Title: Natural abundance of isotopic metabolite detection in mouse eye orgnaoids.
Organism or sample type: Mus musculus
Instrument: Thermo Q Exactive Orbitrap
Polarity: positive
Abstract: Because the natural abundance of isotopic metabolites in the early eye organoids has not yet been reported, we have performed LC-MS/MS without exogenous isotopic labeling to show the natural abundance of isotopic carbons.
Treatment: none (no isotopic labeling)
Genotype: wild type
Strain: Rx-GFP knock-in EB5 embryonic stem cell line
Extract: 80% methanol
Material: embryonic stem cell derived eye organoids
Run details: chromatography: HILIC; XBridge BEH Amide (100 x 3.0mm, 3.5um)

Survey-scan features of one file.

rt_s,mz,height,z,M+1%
517,207.061,1.2e5,-,-
517,183.122,1.2e5,-,-
517,131.108,1.2e5,-,-
517,260.205,1.2e5,-,-
517,231.162,1.1e5,-,-
517,203.139,1.0e5,-,-
517,143.145,1.0e5,-,-
517,78.046,9.1e4,-,-
517,216.151,9.1e4,-,-
517,138.055,8.1e4,-,-
519,72.083,3.8e5,-,-
519,231.134,3.7e5,-,-
519,175.108,3.3e5,-,-
519,118.072,3.2e5,-,-
519,372.197,2.8e5,-,-
519,131.091,2.7e5,-,-
519,374.212,2.3e5,-,-
519,436.192,1.7e5,-,-
519,194.128,1.7e5,-,-
519,315.139,1.5e5,-,-
519,181.133,1.2e5,-,-
519,155.072,1.2e5,-,-
519,252.154,1.1e5,-,-
519,114.070,1.1e5,-,-
519,126.128,1.1e5,-,-
519,156.174,1.0e5,-,-
519,437.196,9.9e4,-,-
519,72.073,8.3e4,-,-
520,114.102,1.8e5,-,-
520,116.088,1.8e5,-,-
520,129.129,9.3e4,-,-
522,113.107,6.7e5,-,-
522,192.159,3.9e5,-,-
522,155.118,2.1e5,-,-
522,143.136,1.4e5,-,-
522,124.076,1.1e5,-,-
522,151.086,1.0e5,-,-
522,172.152,9.6e4,-,-
524,126.022,7.0e5,-,-
524,370.181,2.5e5,-,-
524,224.185,2.3e5,-,-
524,114.091,1.8e5,-,-
524,105.101,1.4e5,-,-
524,202.153,1.3e5,-,-
525,205.068,6.2e5,-,-
525,116.084,3.2e5,-,-
525,198.076,2.4e5,-,-
525,107.108,2.3e5,-,-
525,116.055,2.3e5,-,-
525,102.093,2.0e5,-,-
525,158.146,1.6e5,-,-
525,218.149,1.3e5,-,-
525,145.105,1.1e5,-,-
525,114.062,1.1e5,-,-
525,184.171,1.0e5,-,-
527,198.025,4.6e5,-,-
527,160.107,1.7e5,-,-
527,124.039,1.2e5,-,-
527,168.112,1.0e5,-,-
528,116.079,6.0e5,1,15
528,205.097,3.7e5,-,-
528,116.104,3.4e5,-,-
528,158.100,1.6e5,-,-
528,217.164,1.4e5,-,-
528,132.142,1.1e5,-,-
528,233.159,8.1e4,-,-
528,98.919,7.8e4,-,-
530,116.036,3.1e5,-,-
530,241.085,1.5e5,-,-
530,173.137,1.4e5,-,-
530,203.130,1.4e5,-,-
530,154.133,1.3e5,-,-
530,116.092,1.1e5,-,-
530,79.029,9.8e4,-,-
530,124.052,8.9e4,-,-
530,132.061,8.8e4,-,-
532,263.073,4.6e5,-,-
532,279.047,2.7e5,-,-
532,158.136,2.2e5,-,-
532,179.139,1.5e5,-,-
532,72.083,1.2e5,-,-
532,138.066,1.1e5,-,-
532,78.067,9.8e4,-,-
532,207.061,8.2e4,-,-
533,132.098,5.7e5,-,-
533,128.107,2.2e5,-,-
533,187.145,9.2e4,-,-
535,203.052,3.8e5,-,-
535,154.026,2.6e5,-,-
535,105.104,1.6e5,-,-
535,112.076,1.5e5,-,-
535,115.050,1.1e5,-,-
535,70.067,9.8e4,-,-
536,160.034,7.1e5,-,-
536,198.061,4.0e5,-,-
536,368.166,3.7e5,1,21
536,313.124,1.8e5,-,-
536,252.154,1.2e5,-,-
536,114.093,1.0e5,-,-
536,164.120,9.9e4,-,-
